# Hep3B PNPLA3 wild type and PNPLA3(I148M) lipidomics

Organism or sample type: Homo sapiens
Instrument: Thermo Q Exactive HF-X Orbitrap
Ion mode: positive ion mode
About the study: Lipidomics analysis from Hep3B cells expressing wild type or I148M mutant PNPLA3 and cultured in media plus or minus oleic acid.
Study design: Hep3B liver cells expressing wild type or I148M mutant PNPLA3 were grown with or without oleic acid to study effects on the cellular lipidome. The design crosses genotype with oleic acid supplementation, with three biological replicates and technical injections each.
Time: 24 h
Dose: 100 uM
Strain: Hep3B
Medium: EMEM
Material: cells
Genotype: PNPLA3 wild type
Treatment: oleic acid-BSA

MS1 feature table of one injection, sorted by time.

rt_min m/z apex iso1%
18.34 712.6449 1.7e6 73
18.34 1464.9907 1.7e6 92
18.35 738.6606 6.8e6 50
18.35 652.6600 1.2e6 60
18.37 890.7232 2.7e6 70
18.37 898.7585 1.4e6 -
18.37 743.6175 1.4e6 56
18.37 604.5379 8.4e5 -
18.37 887.7088 8.2e5 71
18.39 866.7798 6.9e6 60
18.39 871.7356 4.0e6 43
18.39 575.5033 2.4e6 40
18.39 577.5190 2.3e6 40
18.39 549.4877 1.7e6 41
18.39 940.7404 1.6e6 62
18.39 934.8044 1.3e6 65
18.39 493.4250 6.1e5 29
18.39 895.8035 6.1e5 -
18.39 895.6799 5.4e5 75
18.40 369.3514 2.6e6 28
18.40 1423.9636 2.1e6 84
18.40 1445.9432 1.4e6 92
18.40 883.7755 1.2e6 56
18.40 864.7084 1.1e6 -
18.40 662.6809 9.2e5 39
18.40 840.7631 9.1e5 43
18.40 687.5711 8.5e5 59
18.40 785.6066 7.8e5 -
18.40 908.7880 7.6e5 70
18.41 769.6314 2.6e6 50
18.41 916.7388 2.4e6 66
18.41 1084.8519 9.7e5 62
18.43 1492.0096 1.5e6 -
18.44 966.7547 5.0e6 68
18.44 971.7099 9.2e5 65
18.44 993.7694 5.7e5 -
18.46 1402.9755 1.3e6 81
18.47 1058.8358 2.7e6 65
18.47 943.7566 1.8e6 -
18.47 1491.0063 1.6e6 -
18.47 605.5499 9.8e5 37
18.47 865.7100 9.4e5 -
18.47 964.7967 9.0e5 -
18.47 846.6646 7.8e5 46
18.47 1032.8202 7.3e5 58
18.47 844.6795 6.5e5 -
18.49 814.6917 6.6e6 -
18.49 898.7232 1.8e6 61
18.49 887.6892 1.5e6 62
18.49 903.6621 1.4e6 59
18.49 776.7486 9.5e5 61
18.49 696.6502 9.3e5 -
18.49 518.4931 7.3e5 -
18.49 911.7097 6.8e5 67
18.49 909.7435 6.7e5 -
18.49 820.6514 6.7e5 -
18.49 910.7480 6.2e5 -
18.50 940.7965 5.4e6 67
18.50 914.7806 4.0e6 62
18.50 1470.0172 1.7e6 27
18.50 945.7536 1.4e6 63
18.50 1449.9797 1.3e6 97
18.50 831.7013 8.0e5 -
18.50 905.7558 7.4e5 -
18.50 861.6369 6.7e5 50
18.50 992.7692 6.4e5 -
18.50 591.4984 5.5e5 -
18.50 879.7394 5.4e5 -
18.50 961.7261 5.4e5 -
18.52 383.3307 2.2e6 -
18.52 845.6622 1.7e6 -
18.52 919.7394 1.1e6 57
18.52 1471.9559 6.0e5 116
18.53 367.3359 8.6e5 -
18.53 1350.3715 7.2e5 97
18.53 802.7645 6.0e5 70
18.53 820.7033 5.7e5 -
18.55 603.5346 1.7e6 -
18.55 1428.9907 1.7e6 89
18.55 830.6971 1.2e6 -
18.55 805.6862 9.6e5 -
18.56 636.6653 7.9e6 41
18.56 918.8115 7.4e6 90
18.56 897.7509 4.3e6 52
18.56 923.7667 3.8e6 66
18.56 945.8227 2.0e6 68
18.56 601.5186 1.4e6 45
18.56 857.7602 1.2e6 84
18.56 883.7764 1.2e6 73
18.56 913.7236 1.1e6 -
18.56 658.6469 1.0e6 45
18.56 939.7394 8.5e5 -
18.56 1364.9605 6.8e5 -
18.56 680.7028 6.6e5 58
18.59 836.7334 3.3e6 56
18.59 862.7493 2.5e6 73
18.61 795.6471 2.8e6 -
18.63 916.7390 6.1e6 72
18.63 1390.9753 5.0e6 84
18.63 872.7118 2.5e6 63
18.63 804.6826 1.6e6 -
18.63 921.6944 1.5e6 59
18.63 1373.9480 7.6e5 88
18.63 802.6948 7.0e5 53
18.63 700.6592 6.9e5 -
18.63 847.6980 6.4e5 -
18.63 1395.9306 6.3e5 67
18.63 937.6698 5.6e5 -
18.64 678.6759 1.7e6 55
18.64 890.7253 8.9e5 -
18.64 1365.9627 5.9e5 -
18.66 660.6652 1.4e6 -
18.67 947.7106 1.6e6 68
18.67 1455.0063 1.4e6 90
18.67 963.6843 6.5e5 56
18.67 1517.0226 6.4e5 91
18.67 885.6945 5.7e5 -
18.69 917.7951 3.1e6 -
18.69 796.6507 1.6e6 29
18.69 838.7476 8.9e5 61
18.70 369.3514 3.3e6 29
18.70 916.7954 3.2e6 -
18.70 1399.9642 3.1e6 81
18.70 663.5706 1.2e6 56
18.70 811.6216 8.2e5 59
18.70 295.2266 7.7e5 -
18.70 726.6594 7.2e5 70
18.70 661.6685 6.6e5 55
18.70 685.5544 6.4e5 -
18.70 861.6366 6.2e5 85
18.70 793.7015 6.2e5 -
18.72 968.7699 6.9e6 64
18.72 845.6630 2.5e6 25
18.72 967.8183 2.2e6 -
18.72 1421.9412 1.8e6 65
18.72 973.7255 1.3e6 -
18.72 757.6304 7.1e5 44
18.72 277.2162 6.2e5 -
18.73 752.6761 2.7e6 47
18.73 966.8120 1.3e6 -
18.73 783.6449 9.0e5 53
18.75 940.7966 1.4e6 -
18.75 914.7800 9.6e5 92
18.76 778.6916 4.5e6 48
18.76 871.6785 3.9e6 37
18.76 942.8097 2.5e6 72
18.76 887.6523 1.5e6 53
18.76 573.4874 1.1e6 45
18.76 922.7542 1.0e6 -
18.76 874.7143 6.0e5 -
18.78 1425.9790 5.0e6 81
18.79 1493.0216 3.8e6 98
18.79 1447.9578 2.6e6 78
18.79 802.7642 1.3e6 65
18.79 909.7489 8.0e5 70
18.79 904.7962 6.7e5 79
18.79 878.7785 5.8e5 50
18.81 954.7888 2.3e6 69
18.81 790.7596 1.7e6 62
18.81 948.7668 1.2e6 72
18.81 959.7442 6.3e5 66
18.82 897.6944 5.6e6 67
18.82 913.6682 2.0e6 64
18.82 928.7721 1.9e6 66
18.82 840.7632 6.9e5 58
18.82 1425.3910 6.3e5 89
18.84 866.7788 2.6e6 59
18.84 776.7491 7.8e5 -
18.85 973.7264 2.5e6 71
18.85 995.7830 2.3e6 78
18.85 846.6950 1.3e6 -
18.85 828.7103 9.8e5 -
18.85 682.6144 9.2e5 -
18.85 989.6998 8.3e5 64
18.87 947.7106 2.0e6 44
18.87 482.4051 1.5e6 -
18.87 599.5032 9.8e5 46
18.87 882.7413 6.8e5 -
18.88 854.7241 2.3e6 52
18.88 964.7968 1.2e6 87
18.88 939.6839 1.1e6 50
18.88 994.7864 9.1e5 -
18.88 488.4826 8.6e5 -
18.88 938.7811 8.5e5 79
18.90 804.7107 4.7e6 64
18.90 1451.9950 3.5e6 82
18.90 923.7107 2.2e6 75
18.90 1404.9904 1.3e6 80
18.90 809.6623 9.1e5 59
18.90 974.7829 5.8e5 60
18.91 1473.9720 1.7e6 84
18.91 994.8419 8.5e5 97
18.93 968.8238 1.7e6 67
18.94 920.8236 3.3e6 76
18.94 1431.0061 3.2e6 97
18.94 603.5344 2.2e6 48
18.94 947.8391 1.0e6 56
18.94 884.7721 7.7e5 -
18.96 821.6628 6.4e6 63
18.96 894.8094 3.0e6 54
18.96 863.6518 3.0e6 53
18.96 837.6367 2.2e6 50
18.96 898.7535 2.1e6 82
18.96 896.7105 8.5e5 -
18.96 800.6878 6.8e5 -
18.96 543.4405 6.2e5 -
18.97 795.6470 1.1e6 -
18.99 790.6917 6.3e6 55
19.00 1495.0367 4.2e6 80
19.01 367.3356 1.7e6 33
19.01 992.8280 1.1e6 69
19.04 822.7165 5.3e6 44
19.04 787.6225 3.9e6 60
19.04 467.4091 3.6e6 31
19.04 1457.0209 3.4e6 77
19.04 369.3514 2.6e6 37
19.04 1547.3219 1.6e6 56
19.04 835.7571 1.1e6 35
19.04 682.6144 9.4e5 -
19.04 1520.3070 8.0e5 130
19.04 297.2420 7.5e5 -
19.04 709.6234 6.3e5 -
19.04 211.1328 5.4e5 -
19.06 495.4407 5.8e6 32
19.06 949.7253 1.7e6 68
19.06 854.7226 1.6e6 -
19.06 725.6878 1.5e6 52
19.06 1515.3492 1.3e6 95
19.06 339.2892 9.0e5 -
19.06 383.3304 8.2e5 -
19.06 904.8321 7.4e5 70
19.06 1021.7976 7.2e5 -
19.06 239.1486 7.1e5 -
19.07 493.4248 6.8e6 35
19.07 848.7329 5.1e6 61
19.07 1541.3651 2.2e6 96
19.07 523.4721 1.7e6 44
19.07 759.6729 1.6e6 -
19.07 1567.3814 1.6e6 123
19.07 999.7415 1.1e6 75
19.07 724.6813 8.0e5 -
19.07 1000.7983 6.6e5 77
19.07 956.7692 6.1e5 -
19.07 279.2314 5.9e5 -
19.07 1366.9747 5.6e5 92
19.09 892.7955 7.0e6 52
19.09 813.6365 5.1e6 57
19.09 520.5086 3.8e6 36
19.09 750.6964 3.3e6 44
19.09 1392.9896 3.1e6 80
19.09 570.4575 2.2e6 -
19.09 945.8240 1.9e6 72
19.09 808.7391 1.7e6 56
19.09 1546.3197 1.3e6 -
19.09 776.7488 9.9e5 -
19.09 799.2720 9.5e5 -
19.09 786.2226 8.8e5 -
19.09 803.7680 8.7e5 -
19.09 973.7256 7.6e5 62
19.09 664.6425 6.3e5 -
19.09 703.5403 5.9e5 -
19.09 772.9348 5.7e5 -
19.10 906.7544 5.5e6 61
19.10 778.7638 1.3e6 66
19.10 1572.3367 8.8e5 116
19.10 760.5236 6.7e5 -
19.12 804.7794 7.0e6 62
19.12 1401.9799 2.7e6 80
19.12 1423.9586 1.0e6 86
19.12 965.6988 7.7e5 -
19.12 811.9165 5.6e5 -
19.13 547.4717 7.4e6 37
19.13 830.7244 4.6e6 55
19.13 841.6563 9.9e5 -
19.13 338.3415 9.7e5 -
19.13 1595.4027 9.3e5 -
19.13 1483.0371 6.1e5 -
19.13 546.5247 5.9e5 -
19.15 802.7649 1.2e6 -
19.15 574.4911 1.0e6 -
19.15 760.6899 7.3e5 -
19.16 873.6932 7.7e6 62
19.16 824.6816 7.4e6 -
19.16 889.6670 2.8e6 -
19.16 1449.9713 2.3e6 95
19.16 925.7701 1.6e6 -
19.16 518.4927 1.5e6 -
19.16 963.9061 1.5e6 -
19.16 1624.3659 8.5e5 -
19.16 569.4563 7.1e5 -
19.16 667.6616 6.9e5 -
19.16 909.7657 6.5e5 -
19.18 1427.9940 5.0e6 101
19.18 847.6778 2.6e6 64
19.18 1674.3821 8.3e5 100
19.18 1643.4103 8.1e5 108
19.18 597.4870 7.3e5 -
19.18 1649.3706 6.7e5 74
19.18 937.8041 6.3e5 -
19.19 950.7797 3.8e6 62
19.19 932.7698 2.2e6 60
19.19 623.5025 1.0e6 -
19.19 1621.4180 9.2e5 -
19.19 1721.4536 7.7e5 71
19.19 716.5517 7.0e5 -
19.19 1746.4630 6.6e5 -
19.19 790.5881 6.4e5 -
19.19 819.6357 6.2e5 -
19.19 1001.9041 5.9e5 -
19.19 1700.3954 5.8e5 162
19.19 718.6155 5.8e5 -
19.19 391.2836 5.4e5 -
19.21 549.4875 5.2e6 48
19.21 915.6831 4.4e6 61
19.21 890.6716 2.0e6 -
19.21 1669.4278 1.4e6 125
19.21 1695.4436 1.3e6 117
19.21 411.3617 7.0e5 -
19.21 408.3681 6.1e5 -
19.22 575.5029 7.9e6 35
19.22 839.6521 4.4e6 60
19.22 874.7493 4.4e6 75
19.22 573.4873 2.0e6 -
19.22 1599.3577 1.4e6 -
19.22 1593.3967 1.3e6 117
19.22 1619.4102 1.2e6 -
19.22 384.3254 1.1e6 -
19.22 910.7825 9.6e5 59
19.22 595.4714 8.3e5 -
19.22 524.4752 7.5e5 -
19.22 302.7900 6.3e5 -
19.22 400.3205 6.1e5 -
19.24 519.4405 3.2e6 37
19.24 825.6846 2.4e6 26
19.24 1620.4142 2.1e6 -
19.24 754.6917 1.7e6 -
19.24 724.6804 1.7e6 -
19.24 1625.3699 8.2e5 -
19.24 930.8486 6.1e5 -
19.24 981.8609 5.8e5 -
19.24 314.3243 5.5e5 -
19.25 1475.9848 1.8e6 103
19.25 603.4410 1.7e6 36
19.25 399.2521 1.3e6 -
19.25 1681.4062 1.2e6 117
19.25 1655.3891 9.6e5 -
19.25 659.5122 7.4e5 -
19.25 441.2993 7.4e5 -
19.25 1687.3650 6.5e5 -
19.26 885.6726 7.5e6 62
19.26 1454.0096 4.4e6 116
19.26 936.7424 3.8e6 63
19.26 901.6468 2.2e6 -
19.26 902.6498 2.0e6 32
19.26 535.3777 1.5e6 -
19.26 467.3153 1.5e6 -
19.26 781.6128 1.5e6 62
19.26 671.5030 1.4e6 -
19.26 713.5506 1.4e6 57
19.26 739.5681 1.3e6 53
19.26 645.4877 1.3e6 -
19.26 727.5653 7.8e5 -
19.26 455.3149 7.6e5 -
19.26 509.3622 7.1e5 -
19.26 331.1899 6.9e5 -
19.26 591.4405 6.1e5 -
19.26 546.2848 6.0e5 -
19.26 762.5925 5.6e5 -
19.28 1250.1372 1.4e6 81
19.28 1268.1644 1.2e6 -
19.28 577.4247 1.0e6 -
19.28 1708.4249 9.1e5 -
19.28 512.3003 8.5e5 -
19.28 1028.9172 5.5e5 -
19.29 975.7412 3.0e6 68
19.29 601.5186 2.7e6 48
19.29 991.7135 1.4e6 91
19.29 1026.8128 8.8e5 66
19.29 939.7427 8.7e5 -
19.29 639.5817 7.6e5 -
19.29 861.6939 6.2e5 -
19.31 856.7386 6.6e6 67
19.31 949.7265 2.2e6 77
19.31 945.8235 2.1e6 -
19.31 1023.8158 2.0e6 61
19.31 1001.7545 1.6e6 70
19.31 958.7850 1.4e6 75
19.31 290.2687 9.2e5 -
19.31 234.0969 9.0e5 -
19.31 886.7870 8.7e5 -
19.31 536.4377 5.6e5 -
19.32 682.6536 7.1e6 -
19.32 886.7440 1.8e6 58
19.32 866.7784 1.5e6 61
19.32 860.7300 9.7e5 -
19.32 1566.4146 7.2e5 -
19.34 900.7652 3.1e6 66
19.34 599.5030 1.4e6 -
19.34 384.3465 5.5e5 -
19.35 865.6662 3.8e6 40
